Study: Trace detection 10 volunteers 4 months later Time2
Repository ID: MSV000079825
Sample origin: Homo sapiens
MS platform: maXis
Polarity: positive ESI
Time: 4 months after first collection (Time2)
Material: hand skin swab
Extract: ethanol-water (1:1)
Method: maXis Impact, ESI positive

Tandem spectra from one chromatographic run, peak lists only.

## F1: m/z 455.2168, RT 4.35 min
111.080/6;
121.065/6;
124.079/7;
125.096/9;
148.086/6;
171.104/8;
189.116/12;
211.092/37;
227.128/10;
237.114/10;
239.124/100;
240.127/16;
245.137/17;
265.170/6;
267.121/39;
268.127/7;
349.192/8;
351.263/6;
355.146/6;
393.173/6;
395.180/6;
395.208/10;
413.282/6;
426.680/7;
432.148/7;
438.310/6;
453.211/9;
453.251/10

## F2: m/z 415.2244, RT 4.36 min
97.098/47;
98.104/24;
125.093/100;
153.085/26;
166.086/26;
171.101/48;
175.076/32;
181.049/48;
182.055/30;
189.110/26;
190.109/23;
193.082/24;
223.137/23;
225.077/26;
227.129/50;
231.061/23;
235.099/29;
256.126/23;
274.182/23;
305.151/28;
314.144/27;
339.142/23;
357.155/24;
387.123/30;
394.081/24;
397.220/24;
404.665/29;
413.212/42

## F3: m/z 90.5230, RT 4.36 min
79.019/57;
79.526/7;
80.037/14;
81.521/30;
88.023/100;
88.525/34;
90.525/76

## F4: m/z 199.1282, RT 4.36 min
79.053/18;
83.087/20;
91.054/15;
93.066/17;
97.099/61;
105.069/18;
107.085/29;
117.072/17;
124.115/16;
125.095/100;
126.099/19;
133.848/20;
135.078/19;
143.108/15;
153.092/15;
154.096/17;
158.954/17;
166.109/19;
171.100/19;
171.134/32;
173.049/15;
174.976/16;
175.965/18;
178.057/16;
180.046/13;
180.086/14;
181.127/24;
188.062/16

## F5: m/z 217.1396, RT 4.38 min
97.101/28;
99.074/11;
101.055/9;
105.078/9;
107.086/29;
108.091/9;
109.100/7;
111.073/8;
118.983/10;
125.095/100;
125.989/8;
126.099/15;
133.931/7;
135.078/37;
137.089/11;
153.090/23;
155.098/10;
171.101/17;
171.139/16;
172.145/7;
177.091/7;
178.081/9;
181.014/10;
181.124/11;
189.108/27;
199.133/97;
200.136/26;
201.140/7

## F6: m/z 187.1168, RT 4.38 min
85.063/7;
95.085/8;
97.987/7;
99.024/8;
101.961/10;
104.003/3;
113.094/6;
141.098/5;
141.979/4;
145.928/6;
145.950/6;
151.111/4;
156.002/6;
157.070/7;
160.100/2;
163.053/7;
163.111/4;
163.964/13;
164.122/1;
169.086/6;
169.121/6;
169.152/7;
170.127/5;
181.971/5;
187.119/100

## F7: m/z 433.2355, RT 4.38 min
93.068/11;
97.107/9;
123.113/10;
125.096/18;
137.026/10;
142.067/11;
143.103/11;
165.013/9;
171.100/43;
185.148/10;
189.112/12;
211.065/15;
217.146/12;
227.127/100;
233.144/11;
243.125/12;
245.138/67;
246.140/13;
257.051/10;
284.053/10;
317.720/11;
368.734/11;
397.222/25;
409.443/11;
415.234/78;
416.236/22;
427.259/13;
431.260/32

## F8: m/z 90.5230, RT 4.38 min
79.016/76;
79.080/3;
87.001/24;
88.004/22;
88.021/100

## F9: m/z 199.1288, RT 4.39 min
83.088/37;
88.050/31;
97.103/51;
107.041/55;
107.088/61;
111.077/24;
125.095/100;
135.081/40;
141.046/39;
144.992/40;
153.088/45;
156.009/36;
157.015/34;
163.997/53;
164.985/24;
166.073/37;
167.065/44;
171.140/70;
172.139/42;
179.078/40;
183.101/20;
189.095/39;
199.130/59

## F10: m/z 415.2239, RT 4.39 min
91.054/7;
97.104/8;
123.117/9;
125.095/31;
135.081/6;
143.103/7;
163.040/9;
167.074/17;
171.099/11;
182.052/7;
227.120/7;
239.160/7;
244.107/8;
272.119/8;
314.268/100;
314.311/7;
315.265/13;
316.693/8;
326.108/9;
335.268/6;
339.252/7;
355.116/7;
376.166/7;
397.181/7;
399.218/10;
399.282/7;
413.217/8;
413.248/7

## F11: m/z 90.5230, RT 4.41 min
78.998/26;
79.017/100;
87.007/26;
88.001/12;
88.023/55

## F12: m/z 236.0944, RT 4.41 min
96.088/45;
112.089/37;
117.015/45;
117.960/48;
122.057/53;
125.100/54;
160.048/53;
165.138/32;
171.104/53;
177.090/44;
189.112/39;
197.986/38;
200.066/57;
202.050/56;
202.078/42;
209.048/35;
209.089/35;
211.986/37;
212.085/53;
215.040/39;
215.118/56;
219.142/45;
223.140/56;
227.059/100

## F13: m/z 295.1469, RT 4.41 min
99.082/20;
126.101/20;
139.030/18;
157.080/21;
160.993/18;
161.130/21;
162.071/26;
175.145/20;
183.044/17;
187.032/23;
195.101/24;
207.137/18;
212.061/16;
216.015/20;
217.149/19;
222.068/18;
235.124/19;
236.110/15;
239.058/15;
243.169/27;
245.062/16;
249.116/18;
267.051/24;
277.149/20;
277.176/30;
277.214/17;
278.141/19;
295.148/100

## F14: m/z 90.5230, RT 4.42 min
76.975/3;
79.015/70;
83.001/23;
88.003/29;
88.023/100;
88.080/8;
88.999/31

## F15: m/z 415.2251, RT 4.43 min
97.101/17;
109.125/20;
125.095/18;
132.059/20;
135.074/17;
155.064/17;
214.984/21;
215.124/18;
227.127/39;
228.134/27;
229.120/17;
251.128/18;
260.140/18;
264.115/22;
267.126/19;
273.069/19;
300.859/19;
314.270/100;
315.161/17;
329.211/17;
341.180/20;
353.232/17;
366.320/17;
379.250/17;
389.208/17;
396.253/18;
413.055/18;
415.231/90

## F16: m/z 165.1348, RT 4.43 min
82.066/70;
96.080/78;
97.081/29;
107.085/40;
111.116/100;
114.034/38;
125.982/18;
132.052/38;
138.126/34;
143.074/32;
143.992/19;
156.054/30;
156.144/38;
163.022/24;
165.135/74

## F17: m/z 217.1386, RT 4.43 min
103.076/39;
107.085/25;
108.049/30;
121.096/18;
125.100/26;
135.081/25;
135.924/14;
141.129/39;
143.105/41;
153.103/25;
165.064/29;
167.876/7;
170.132/14;
171.094/23;
173.063/19;
174.072/32;
174.961/25;
176.126/26;
176.954/20;
181.152/26;
182.103/19;
182.160/25;
189.052/31;
189.109/26;
199.133/42;
200.133/20;
209.058/27;
217.141/100

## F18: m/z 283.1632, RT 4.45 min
97.989/8;
99.084/9;
107.049/100;
108.049/9;
116.036/7;
133.066/10;
137.136/6;
147.077/6;
155.039/6;
158.182/6;
161.091/6;
169.087/7;
175.116/7;
179.043/6;
189.126/29;
190.128/6;
224.137/7;
229.059/6;
241.103/6;
243.100/6;
245.181/8;
246.154/9;
253.179/5;
263.090/11;
264.110/15;
264.196/6;
265.132/6;
275.095/9

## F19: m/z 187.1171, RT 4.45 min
84.957/42;
98.078/45;
114.975/52;
126.992/35;
128.966/55;
129.072/52;
143.086/60;
145.098/46;
145.954/29;
161.003/61;
163.114/100;
163.936/59;
163.969/66;
173.083/44;
174.968/56;
176.078/56;
182.979/56

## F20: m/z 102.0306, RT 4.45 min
79.017/31;
84.959/14;
88.022/100;
88.070/2;
89.020/4;
91.026/7;
97.028/18;
99.900/8;
100.038/11

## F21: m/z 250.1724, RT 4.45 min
108.106/8;
163.035/19;
175.118/15;
183.101/18;
185.083/26;
197.079/3;
219.761/5;
221.096/10;
229.080/27;
230.103/23;
233.080/14;
234.160/21;
247.987/7;
250.173/100

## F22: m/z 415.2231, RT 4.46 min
98.102/71;
101.957/63;
109.060/81;
111.037/79;
123.115/73;
127.005/67;
191.063/84;
208.075/70;
214.141/66;
228.130/82;
232.185/75;
249.088/86;
258.146/63;
261.118/75;
263.136/73;
264.048/67;
272.126/72;
296.254/68;
312.291/63;
314.265/100;
323.182/67;
354.134/71;
357.117/94;
387.205/65;
390.684/82;
403.208/70;
407.002/66;
413.203/79

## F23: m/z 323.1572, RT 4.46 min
97.067/81;
135.039/47;
137.084/59;
147.080/65;
154.124/64;
189.057/51;
195.095/72;
209.101/85;
216.103/65;
232.100/100;
236.104/76;
253.078/51;
257.245/79;
263.120/52;
263.172/49;
277.106/57;
281.166/55;
299.145/52;
302.092/72;
304.233/55;
306.194/57;
306.247/62;
308.211/66;
314.119/79;
315.104/77;
316.094/86;
316.144/75;
321.173/90

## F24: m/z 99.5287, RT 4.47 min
97.030/100;
98.011/74

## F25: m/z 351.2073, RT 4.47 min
86.090/15;
121.096/14;
143.086/16;
163.109/14;
167.072/12;
173.078/14;
173.141/13;
183.147/19;
187.122/13;
196.914/14;
212.050/30;
224.063/15;
226.938/13;
239.126/15;
241.131/13;
280.282/13;
286.147/12;
299.162/12;
301.155/12;
306.292/16;
311.142/13;
319.166/13;
322.203/15;
334.285/16;
335.227/14;
348.673/13;
349.198/23;
351.212/100

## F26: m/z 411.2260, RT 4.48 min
101.057/99;
102.064/86;
141.093/68;
156.074/75;
160.055/74;
163.116/66;
176.941/68;
181.162/70;
188.070/84;
198.187/78;
212.067/71;
217.166/79;
225.157/77;
249.079/68;
251.144/95;
258.175/95;
271.234/88;
279.197/78;
283.209/81;
326.177/75;
329.178/70;
335.214/83;
337.151/69;
367.215/71;
368.452/71;
393.275/66;
397.153/100;
409.249/66

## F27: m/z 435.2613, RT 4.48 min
99.078/31;
133.096/31;
135.118/36;
167.108/36;
194.057/36;
217.152/35;
227.129/94;
233.044/36;
245.093/32;
245.140/48;
251.131/56;
255.054/33;
267.194/39;
289.168/32;
309.180/32;
317.167/38;
320.184/32;
331.105/32;
365.174/32;
375.241/32;
397.231/44;
404.168/33;
415.231/35;
418.238/51;
428.227/38;
433.219/51;
433.249/100;
433.312/35

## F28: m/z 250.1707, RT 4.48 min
107.049/92;
138.056/26;
140.142/89;
157.050/68;
167.142/82;
171.057/74;
173.128/82;
179.086/87;
189.084/98;
191.019/79;
195.063/84;
195.120/63;
203.041/34;
205.114/68;
208.043/56;
210.112/100;
210.147/58;
215.995/61;
219.094/97;
225.962/85;
231.128/42;
233.165/53;
238.081/100;
245.059/58

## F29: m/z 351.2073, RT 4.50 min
83.085/44;
85.070/52;
109.100/35;
121.083/43;
123.117/43;
139.054/40;
144.097/39;
157.120/39;
162.137/35;
183.031/50;
187.098/54;
192.038/42;
195.117/40;
209.075/35;
221.061/43;
234.179/40;
245.103/41;
248.097/37;
256.015/39;
275.242/50;
282.205/45;
288.086/43;
304.255/35;
316.141/43;
318.244/35;
332.187/58;
333.172/49;
349.193/100

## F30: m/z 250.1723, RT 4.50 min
93.070/100;
107.091/68;
149.008/83;
169.121/72;
170.114/64;
171.078/72;
173.094/77;
185.129/69;
187.149/49;
195.060/73;
197.144/31;
206.033/91;
208.969/43;
211.135/60;
220.112/79;
226.213/28;
228.118/92;
230.121/68;
231.070/61;
231.107/33;
232.070/59;
232.252/23;
233.144/36;
234.139/56;
238.102/84;
247.937/35
